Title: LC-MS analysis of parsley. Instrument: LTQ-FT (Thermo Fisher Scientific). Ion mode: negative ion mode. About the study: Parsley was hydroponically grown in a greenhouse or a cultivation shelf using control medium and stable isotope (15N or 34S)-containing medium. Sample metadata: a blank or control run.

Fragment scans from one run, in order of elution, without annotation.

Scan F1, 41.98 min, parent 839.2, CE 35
ion at 831.6, 1000; ion at 792.7, 934; ion at 820.7, 521; ion at 742.0, 171; ion at 838.8, 154; ion at 839.5, 91

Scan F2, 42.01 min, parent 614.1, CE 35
ion at 568.0, 1000; ion at 541.1, 629; ion at 577.6, 361; ion at 579.1, 313; ion at 552.0, 157; ion at 574.2, 147; ion at 595.8, 104; ion at 569.0, 97; ion at 578.3, 86; ion at 599.9, 86; ion at 613.8, 83; ion at 596.5, 71; ion at 530.2, 68; ion at 569.7, 68

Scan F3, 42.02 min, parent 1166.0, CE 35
ion at 1006.1, 1000; ion at 582.3, 159; ion at 469.9, 85

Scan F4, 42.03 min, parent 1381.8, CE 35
ion at 1365.7, 1000

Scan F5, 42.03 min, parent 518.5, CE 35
ion at 499.9, 1000; ion at 495.6, 985; ion at 460.2, 449; ion at 482.2, 420; ion at 474.8, 393; ion at 394.1, 366; ion at 509.5, 351; ion at 472.0, 333; ion at 501.0, 301; ion at 477.4, 241; ion at 336.7, 218; ion at 518.7, 211; ion at 462.0, 195; ion at 275.3, 175

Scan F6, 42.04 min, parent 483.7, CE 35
ion at 437.5, 1000; ion at 466.0, 916; ion at 416.0, 385; ion at 465.0, 307; ion at 393.2, 283; ion at 455.0, 249; ion at 421.1, 249; ion at 310.9, 234; ion at 386.1, 227; ion at 419.3, 214; ion at 439.3, 206; ion at 386.9, 186; ion at 376.1, 161; ion at 403.0, 158

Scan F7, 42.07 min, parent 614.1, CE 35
ion at 568.7, 1000; ion at 595.5, 746; ion at 573.9, 605; ion at 451.4, 597; ion at 614.0, 531; ion at 553.7, 480; ion at 569.9, 414; ion at 531.9, 366; ion at 568.0, 249; ion at 533.9, 229; ion at 596.4, 215; ion at 559.8, 203; ion at 606.4, 187; ion at 339.3, 155

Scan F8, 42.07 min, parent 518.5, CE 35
ion at 501.0, 1000; ion at 474.9, 996; ion at 509.6, 877; ion at 474.0, 868; ion at 500.1, 859; ion at 473.2, 616; ion at 505.5, 573; ion at 403.3, 525; ion at 472.2, 522; ion at 432.8, 419; ion at 502.1, 352; ion at 455.3, 308; ion at 422.0, 270; ion at 482.1, 215

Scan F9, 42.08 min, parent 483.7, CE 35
ion at 465.1, 1000; ion at 476.7, 756; ion at 465.9, 678; ion at 437.1, 541; ion at 448.2, 338; ion at 440.0, 334; ion at 415.2, 314; ion at 446.2, 261; ion at 455.3, 251; ion at 421.4, 218; ion at 392.6, 198; ion at 387.4, 194; ion at 394.1, 187; ion at 438.0, 184

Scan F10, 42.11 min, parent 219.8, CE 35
ion at 201.1, 1000; ion at 202.0, 390; ion at 203.2, 50; ion at 175.1, 39

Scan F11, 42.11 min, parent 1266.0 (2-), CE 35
ion at 995.1, 1000; ion at 1106.1, 680; ion at 1234.3, 641

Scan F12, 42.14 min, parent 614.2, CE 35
ion at 595.8, 1000; ion at 597.3, 754; ion at 367.6, 482; ion at 605.1, 438; ion at 233.9, 424; ion at 570.8, 415; ion at 568.0, 288; ion at 247.0, 288; ion at 578.2, 287; ion at 568.8, 262; ion at 458.0, 245; ion at 590.8, 222; ion at 596.6, 164; ion at 555.5, 129

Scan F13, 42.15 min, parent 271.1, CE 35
ion at 225.1, 1000; ion at 253.0, 503; ion at 226.9, 90; ion at 181.3, 32

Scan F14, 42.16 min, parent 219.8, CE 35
ion at 201.1, 1000; ion at 202.0, 411; ion at 175.4, 37

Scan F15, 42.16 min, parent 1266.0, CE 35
ion at 1006.1, 1000; ion at 1258.8, 634; ion at 1248.4, 610; ion at 1106.2, 441

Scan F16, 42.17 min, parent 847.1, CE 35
ion at 811.1, 1000; ion at 800.8, 629; ion at 829.3, 616; ion at 831.3, 530; ion at 784.9, 297; ion at 504.1, 292; ion at 824.5, 158

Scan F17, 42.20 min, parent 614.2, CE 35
ion at 569.4, 1000; ion at 596.5, 915; ion at 568.0, 816; ion at 571.0, 644; ion at 557.5, 592; ion at 483.1, 478; ion at 581.8, 347; ion at 599.1, 307; ion at 591.9, 253; ion at 526.2, 232; ion at 570.4, 200; ion at 594.2, 164; ion at 530.7, 127; ion at 549.1, 123

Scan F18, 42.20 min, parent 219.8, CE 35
ion at 201.1, 1000; ion at 202.0, 668; ion at 219.8, 61; ion at 203.1, 38

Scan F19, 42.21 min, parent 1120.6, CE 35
ion at 1120.3, 1000

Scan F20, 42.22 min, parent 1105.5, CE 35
ion at 1020.4, 1000; ion at 1069.0, 726

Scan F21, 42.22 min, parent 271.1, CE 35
ion at 225.0, 1000; ion at 253.0, 138; ion at 227.2, 58

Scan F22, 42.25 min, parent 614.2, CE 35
ion at 558.7, 1000; ion at 605.8, 888; ion at 577.8, 862; ion at 595.1, 705; ion at 488.4, 613; ion at 552.0, 582; ion at 596.0, 514; ion at 498.7, 473; ion at 567.9, 472; ion at 506.4, 453; ion at 482.9, 393; ion at 614.0, 376; ion at 552.8, 245; ion at 570.7, 245

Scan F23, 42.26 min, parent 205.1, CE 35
ion at 187.0, 1000

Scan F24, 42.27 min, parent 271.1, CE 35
ion at 225.1, 1000; ion at 253.0, 254; ion at 226.9, 77; ion at 165.3, 32

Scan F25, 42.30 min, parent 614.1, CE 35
ion at 591.8, 1000; ion at 595.8, 826; ion at 517.9, 787; ion at 570.8, 409; ion at 596.6, 356; ion at 567.6, 341; ion at 589.1, 295; ion at 579.2, 280; ion at 564.1, 222; ion at 570.2, 204; ion at 530.1, 191; ion at 569.3, 177; ion at 551.9, 97; ion at 501.8, 86

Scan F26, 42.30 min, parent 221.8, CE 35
ion at 203.8, 1000; ion at 177.1, 120; ion at 175.8, 82; ion at 177.8, 73; ion at 149.0, 51; ion at 186.0, 47; ion at 206.8, 35

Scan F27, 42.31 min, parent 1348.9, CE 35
ion at 1330.7, 1000

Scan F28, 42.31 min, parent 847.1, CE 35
ion at 802.5, 1000; ion at 832.5, 438; ion at 814.8, 344; ion at 667.1, 270; ion at 835.5, 237; ion at 823.7, 185; ion at 830.2, 137

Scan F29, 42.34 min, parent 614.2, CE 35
ion at 596.7, 1000; ion at 587.9, 643; ion at 569.8, 640; ion at 605.7, 560; ion at 578.0, 535; ion at 572.3, 386; ion at 560.8, 347; ion at 570.9, 306; ion at 531.8, 292; ion at 358.4, 285; ion at 545.6, 268; ion at 595.0, 213; ion at 300.8, 204; ion at 559.0, 130

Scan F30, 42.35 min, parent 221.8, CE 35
ion at 203.9, 1000; ion at 203.2, 537; ion at 205.3, 77; ion at 178.1, 69; ion at 206.8, 60; ion at 176.2, 51
